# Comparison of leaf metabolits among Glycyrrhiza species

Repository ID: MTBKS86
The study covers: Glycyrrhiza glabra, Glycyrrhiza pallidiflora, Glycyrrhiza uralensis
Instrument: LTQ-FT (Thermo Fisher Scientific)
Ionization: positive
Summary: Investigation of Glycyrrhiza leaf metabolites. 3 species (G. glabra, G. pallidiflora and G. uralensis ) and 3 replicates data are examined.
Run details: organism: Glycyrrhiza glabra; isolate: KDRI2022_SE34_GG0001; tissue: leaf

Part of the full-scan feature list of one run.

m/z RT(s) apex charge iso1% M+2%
765.376 1521 4.4e4 - - -
733.290 1521 4.3e4 1 26 -
782.403 1522 1.1e5 1 32 9
787.358 1522 1.0e5 1 34 10
400.207 1522 5.8e4 1 19 -
400.214 1522 4.6e4 - - -
787.317 1522 2.6e4 - - -
405.162 1523 4.5e4 - - -
307.093 1525 5.8e4 - - -
572.234 1526 5.1e4 1 28 -
380.032 1528 5.1e4 - - -
577.190 1528 4.5e4 1 26 -
376.029 1528 3.8e4 - - -
883.210 1528 3.0e4 1 42 -
308.001 1529 4.7e4 - - -
290.569 1531 3.6e4 - - -
1161.294 1535 4.1e4 1 61 19
603.108 1535 3.6e4 1 24 -
850.299 1535 2.6e4 1 42 -
290.569 1536 4.8e4 - - -
1183.276 1536 3.3e4 1 45 28
855.255 1536 2.7e4 1 33 -
290.575 1538 5.6e4 - - -
451.124 1538 4.1e4 1 22 -
235.181 1541 9.8e4 - - -
406.244 1542 1.3e5 1 23 -
810.902 1542 3.1e4 - - -
404.155 1542 2.8e4 - - -
411.199 1544 1.1e5 1 21 -
859.215 1544 8.8e4 1 36 15
579.156 1544 5.6e4 1 21 -
380.032 1544 4.5e4 - - -
411.188 1544 2.7e4 - - -
379.100 1547 5.4e4 - - -
374.145 1547 2.8e4 - - -
377.145 1548 3.3e4 - - -
555.207 1550 6.0e4 1 24 -
572.212 1550 3.4e4 1 33 -
683.183 1550 2.9e4 1 38 -
619.154 1550 2.8e4 - - -
619.138 1550 2.8e4 1 37 -
577.167 1550 2.8e4 1 21 -
393.155 1550 2.8e4 - - -
597.158 1550 2.7e4 1 31 -
439.196 1553 4.5e4 - - -
308.001 1553 4.5e4 - - -
387.201 1555 2.6e4 1 42 -
413.178 1559 8.9e4 1 16 -
439.197 1559 7.6e4 1 23 -
387.202 1559 5.5e4 1 20 -
409.183 1559 5.0e4 - - -
882.435 1559 2.7e4 1 47 -
887.390 1559 2.6e4 - - -
408.223 1561 8.7e4 1 25 -
741.225 1561 7.4e4 1 46 15
497.183 1561 5.3e4 1 17 -
492.228 1561 5.0e4 1 19 -
497.193 1561 3.7e4 - - -
625.177 1561 3.1e4 - - -
763.206 1561 2.6e4 - - -
370.171 1565 5.0e4 - - -
451.123 1565 3.2e4 - - -
565.156 1567 9.8e4 1 29 -
375.126 1567 7.6e4 1 20 -
607.200 1567 2.7e4 - - -
352.160 1568 5.6e4 1 13 -
380.032 1568 5.1e4 - - -
357.116 1568 4.1e4 - - -
411.199 1568 2.9e4 - - -
451.124 1571 1.3e5 1 22 -
473.106 1571 1.2e5 1 18 -
468.150 1571 4.4e4 1 25 -
697.162 1573 8.0e4 1 39 -
810.918 1575 9.9e4 - - -
802.329 1575 6.6e4 1 34 9
380.032 1575 5.6e4 - - -
705.165 1575 3.6e4 1 26 -
811.419 1576 4.7e4 - - -
459.184 1576 4.0e4 1 14 -
437.202 1576 3.9e4 - - -
683.183 1576 3.1e4 - - -
235.181 1581 1.1e5 - - -
380.032 1583 5.5e4 1 19 -
619.177 1583 5.3e4 - - -
308.001 1583 5.2e4 - - -
330.173 1583 4.6e4 - - -
1215.338 1584 1.2e5 1 69 24
579.171 1584 1.0e5 1 27 -
359.094 1584 5.8e4 2 31 -
309.582 1584 3.5e4 - - -
298.591 1584 3.3e4 2 32 -
619.138 1586 1.1e5 1 30 -
619.154 1586 9.3e4 1 26 -
1210.383 1586 8.5e4 1 58 23
616.156 1586 8.2e4 2 60 -
598.176 1586 5.5e4 - - -
298.585 1586 3.8e4 2 57 -
1175.346 1586 3.2e4 1 68 -
561.161 1586 2.8e4 - - -
971.303 1587 3.9e4 1 50 -
375.126 1587 3.3e4 - - -
353.144 1587 2.9e4 - - -
614.209 1587 2.7e4 1 33 -
607.200 1591 1.3e5 1 34 -
585.218 1591 4.8e4 1 27 -
607.176 1591 2.5e4 1 23 -
602.221 1592 3.8e4 1 27 -
393.152 1594 7.7e4 1 21 -
487.192 1594 3.5e4 - - -
388.197 1596 3.1e4 - - -
308.001 1598 5.0e4 1 18 -
802.314 1598 4.5e4 1 22 -
802.286 1598 4.5e4 1 28 -
565.134 1599 9.2e4 1 23 -
587.138 1599 8.4e4 1 20 -
411.163 1599 2.8e4 - - -
734.288 1599 2.7e4 1 26 -
565.147 1601 4.7e4 - - -
741.188 1604 8.2e4 1 35 9
741.211 1604 6.6e4 1 32 -
763.207 1606 1.2e5 1 42 10
380.032 1606 5.6e4 - - -
559.106 1606 3.7e4 - - -
559.273 1606 3.0e4 - - -
843.220 1608 9.6e4 1 32 9
868.218 1608 3.9e4 1 30 -
773.215 1612 5.0e4 1 48 -
579.150 1612 2.8e4 1 24 -
235.181 1613 1.1e5 1 17 -
867.215 1613 5.8e4 - - -
473.106 1613 3.5e4 1 21 -
595.166 1613 3.2e4 1 32 -
640.181 1613 3.2e4 1 45 -
308.001 1614 5.2e4 - - -
340.160 1614 3.6e4 - - -
810.400 1614 2.8e4 - - -
345.116 1617 6.3e4 - - -
734.288 1620 3.5e4 1 31 -
415.124 1620 2.9e4 - - -
847.252 1622 2.9e4 1 40 -
379.039 1622 2.5e4 - - -
380.032 1624 5.5e4 - - -
432.150 1624 4.8e4 1 22 -
437.106 1624 4.7e4 1 17 -
492.208 1624 4.4e4 1 36 -
497.163 1624 3.6e4 1 20 -
757.220 1625 4.1e4 1 31 -
434.202 1629 7.0e4 1 30 -
439.158 1629 4.0e4 - - -
377.042 1629 3.3e4 - - -
343.082 1631 4.1e4 - - -
282.567 1631 3.6e4 - - -
1173.430 1631 3.0e4 1 63 -
584.129 1632 1.3e5 2 79 -
587.129 1632 8.6e4 - - -
587.114 1632 8.5e4 1 20 -
308.001 1632 5.0e4 - - -
235.181 1634 1.1e5 1 18 -
547.145 1634 7.3e4 1 37 -
1129.220 1634 7.0e4 1 41 -
282.569 1634 5.4e4 2 28 -
283.077 1634 3.7e4 - - -
1148.276 1634 3.6e4 2 132 -
293.569 1634 3.0e4 - - -
866.204 1635 5.8e4 2 129 -
283.074 1635 5.7e4 - - -
566.170 1638 1.4e5 1 14 24
282.582 1638 1.0e5 2 24 -
282.584 1638 4.5e4 - - -
529.134 1638 3.6e4 - - -
1149.367 1642 1.2e5 1 57 24
876.236 1642 4.0e4 2 94 -
423.165 1643 1.3e5 1 17 -
1171.350 1643 1.0e5 1 57 24
594.161 1643 6.6e4 2 50 -
843.221 1643 4.5e4 - - -
423.153 1643 2.8e4 - - -
607.176 1645 1.2e5 1 27 -
607.191 1645 8.2e4 1 26 -
915.314 1645 5.4e4 1 40 -
1191.412 1645 4.8e4 1 76 -
1186.457 1645 4.7e4 1 64 33
604.192 1645 3.9e4 2 60 -
309.998 1645 3.9e4 - - -
377.042 1645 3.8e4 - - -
331.102 1646 7.5e4 1 18 12
261.112 1646 4.5e4 - - -
615.193 1649 6.7e4 1 29 -
637.174 1651 2.8e4 - - -
412.218 1657 6.2e4 1 17 -
417.173 1657 4.3e4 1 17 -
749.191 1657 2.7e4 1 28 -
709.198 1658 3.5e4 1 31 -
627.156 1660 3.3e4 - - -
873.231 1661 2.6e4 - - -
337.090 1663 1.4e5 1 24 -
337.082 1663 3.0e4 1 22 -
235.181 1664 8.4e4 - - -
595.166 1664 3.9e4 1 38 -
731.240 1667 7.7e4 1 35 10
309.998 1667 3.8e4 - - -
753.223 1668 5.2e4 1 31 -
235.180 1670 1.2e5 1 13 -
681.167 1670 5.2e4 - - -
377.042 1670 4.3e4 - - -
379.039 1670 2.9e4 - - -
252.087 1672 6.9e4 1 14 -
308.002 1672 4.9e4 - - -
550.243 1674 7.8e4 1 20 -
252.087 1674 5.7e4 - - -
385.161 1674 5.0e4 - - -
390.116 1674 3.8e4 - - -
847.234 1677 1.1e5 1 46 8
847.204 1677 1.1e5 1 42 11
235.177 1677 5.8e4 - - -
864.278 1677 4.7e4 1 44 -
869.184 1677 4.0e4 1 36 -
869.217 1677 4.0e4 1 51 -
885.199 1677 3.4e4 1 35 -
423.613 1677 3.1e4 2 44 -
423.626 1677 2.8e4 - - -
579.150 1679 1.1e5 - - -
479.155 1679 1.0e5 1 29 -
658.206 1679 6.1e4 1 26 7
308.001 1679 6.1e4 - - -
658.224 1679 5.3e4 1 25 -
847.276 1679 4.3e4 - - -
663.160 1679 2.9e4 1 34 -
462.161 1679 2.7e4 - - -
641.208 1679 2.6e4 - - -
313.571 1681 7.7e4 2 23 -
467.116 1681 4.6e4 - - -
565.134 1683 8.5e4 1 23 -
313.578 1683 8.0e4 - - -
1275.287 1683 6.0e4 1 56 -
1253.305 1683 5.9e4 1 47 -
649.110 1683 5.5e4 1 33 -
646.130 1683 4.9e4 2 43 -
313.582 1683 4.5e4 2 28 -
649.127 1683 3.7e4 1 40 -
353.568 1683 3.4e4 2 42 -
423.165 1683 3.3e4 - - -
607.200 1684 1.4e5 1 24 -
585.218 1684 4.7e4 - - -
580.153 1684 2.9e4 - - -
1213.286 1684 2.7e4 - - -
282.572 1684 2.6e4 - - -
1193.320 1686 3.1e4 1 67 -
467.116 1688 9.3e4 1 19 -
649.269 1688 7.9e4 1 45 -
462.161 1688 7.4e4 1 23 -
644.313 1688 7.2e4 1 24 -
377.042 1688 3.7e4 1 11 10
589.164 1688 3.1e4 1 30 55
445.134 1690 9.5e4 1 23 -
1155.318 1690 8.9e4 1 52 19
567.183 1690 8.7e4 1 19 38
1033.281 1690 4.2e4 1 41 -
1028.325 1690 3.8e4 1 43 -
586.145 1690 3.6e4 2 49 -
549.161 1692 6.2e4 - - -
589.144 1692 5.8e4 - - -
589.130 1692 5.7e4 1 21 -
283.580 1692 3.8e4 - - -
1150.363 1692 3.6e4 1 56 -
595.166 1692 3.3e4 1 45 -
409.149 1692 3.1e4 - - -
283.586 1692 3.0e4 - - -
449.108 1693 5.6e4 1 27 -
681.136 1693 4.1e4 1 31 -
703.149 1693 4.1e4 - - -
681.155 1693 3.2e4 1 32 -
698.194 1695 1.0e5 1 30 -
997.297 1695 9.7e4 1 48 -
992.341 1695 7.8e4 1 62 -
507.134 1695 4.4e4 2 70 -
309.998 1695 3.9e4 - - -
431.132 1696 1.3e5 1 22 -
409.150 1696 1.0e5 - - -
621.182 1696 7.1e4 1 29 -
839.275 1696 5.8e4 1 52 -
308.001 1696 5.3e4 - - -
834.319 1696 5.2e4 1 43 -
426.164 1696 4.8e4 1 20 -
426.171 1696 3.6e4 - - -
247.097 1696 2.7e4 - - -
265.078 1696 2.6e4 - - -
579.149 1701 1.1e5 1 27 -
579.162 1701 6.1e4 1 28 -
380.032 1701 5.7e4 - - -
1009.296 1701 3.2e4 1 55 -
601.153 1703 1.4e5 1 25 -
550.243 1704 1.1e5 1 25 -
705.165 1709 1.3e5 1 33 7
700.209 1709 1.1e5 1 40 9
683.183 1709 8.2e4 1 35 -
624.287 1710 4.8e4 1 32 -
521.129 1710 4.2e4 1 30 -
629.242 1712 3.8e4 1 31 -
377.042 1712 3.8e4 - - -
591.205 1712 3.5e4 1 16 -
810.902 1712 2.9e4 - - -
663.190 1712 2.7e4 1 34 -
295.093 1713 3.1e4 - - -
688.233 1713 2.6e4 - - -
688.246 1715 1.4e5 1 26 7
493.246 1715 1.3e5 1 13 -
693.201 1715 1.0e5 1 32 -
235.181 1715 9.4e4 - - -
509.166 1715 8.2e4 1 23 -
658.235 1715 4.4e4 1 41 -
688.214 1715 3.2e4 1 28 -
791.239 1715 2.9e4 - - -
380.032 1717 6.0e4 - - -
589.192 1717 5.7e4 1 22 -
786.283 1717 3.8e4 1 32 -
439.158 1717 3.0e4 - - -
379.039 1717 2.9e4 - - -
825.244 1717 2.7e4 1 32 -
380.117 1718 5.3e4 - - -
854.328 1718 5.0e4 1 51 -
820.288 1718 4.9e4 1 36 -
248.600 1718 4.5e4 2 20 -
378.025 1718 3.9e4 - - -
434.202 1718 3.5e4 - - -
246.122 1718 3.3e4 2 39 -
475.218 1720 1.4e5 1 23 -
465.103 1720 1.1e5 - - -
492.252 1720 8.3e4 1 21 21
492.238 1720 7.5e4 - - -
966.433 1720 4.8e4 1 47 -
966.394 1720 4.6e4 1 50 34
971.349 1720 4.6e4 1 46 -
246.118 1720 4.1e4 2 18 -
971.388 1720 3.5e4 1 54 -
987.376 1720 2.9e4 1 37 -
939.314 1720 2.8e4 - - -
494.191 1721 5.9e4 2 61 -
298.113 1721 4.6e4 2 28 -
559.170 1721 4.1e4 - - -
1083.492 1721 3.4e4 1 66 -
731.297 1721 2.7e4 - - -
209.154 1723 2.6e4 - - -
449.108 1724 3.6e4 - - -
519.182 1724 3.2e4 - - -
550.243 1730 1.2e5 1 24 -
380.032 1730 5.7e4 1 23 14
235.181 1732 1.2e5 - - -
1123.680 1735 9.7e4 - - -
379.039 1735 3.0e4 - - -
597.182 1735 2.9e4 1 31 -
681.295 1735 2.6e4 - - -
565.156 1736 6.2e4 1 23 -
619.164 1736 4.0e4 1 23 -
374.145 1736 3.5e4 - - -
1125.686 1736 2.6e4 1 25 -
579.150 1736 2.6e4 - - -
302.160 1737 6.6e4 - - -
307.115 1737 5.3e4 - - -
235.181 1739 9.3e4 1 20 -
449.108 1739 8.2e4 - - -
302.161 1741 5.3e4 - - -
376.035 1741 3.6e4 - - -
591.242 1741 2.6e4 - - -
495.184 1743 1.3e5 1 18 -
490.229 1743 8.0e4 1 30 -
473.187 1743 4.4e4 1 18 -
449.094 1743 3.0e4 - - -
610.285 1745 1.1e5 - - -
1124.683 1745 6.5e4 - - -
705.153 1745 2.8e4 1 41 -
449.103 1745 2.8e4 - - -
700.209 1746 1.2e5 1 44 -
235.181 1746 1.1e5 1 15 -
347.168 1746 9.0e4 - - -
481.098 1746 5.5e4 - - -
705.131 1746 3.9e4 1 38 -
683.151 1746 2.5e4 1 33 -
665.159 1748 4.5e4 - - -
601.207 1749 4.1e4 1 27 -
489.173 1749 2.6e4 - - -
606.162 1751 5.3e4 1 24 -
584.180 1751 4.8e4 1 46 -
484.218 1751 4.2e4 - - -
681.167 1753 5.0e4 1 35 -
309.998 1753 4.5e4 - - -
344.114 1753 4.5e4 - - -
827.225 1753 4.2e4 1 43 -
346.592 1756 2.5e4 2 26 -
693.189 1757 1.0e5 1 33 12
344.114 1757 7.3e4 - - -
344.123 1757 6.1e4 - - -
1358.457 1757 3.4e4 1 70 -
1363.411 1757 3.0e4 1 82 -
375.600 1757 2.7e4 - - -
693.169 1759 1.4e5 1 34 8
690.193 1759 5.5e4 2 77 -
344.120 1759 3.1e4 - - -
671.219 1760 1.3e5 1 20 -
709.166 1760 5.5e4 1 26 -
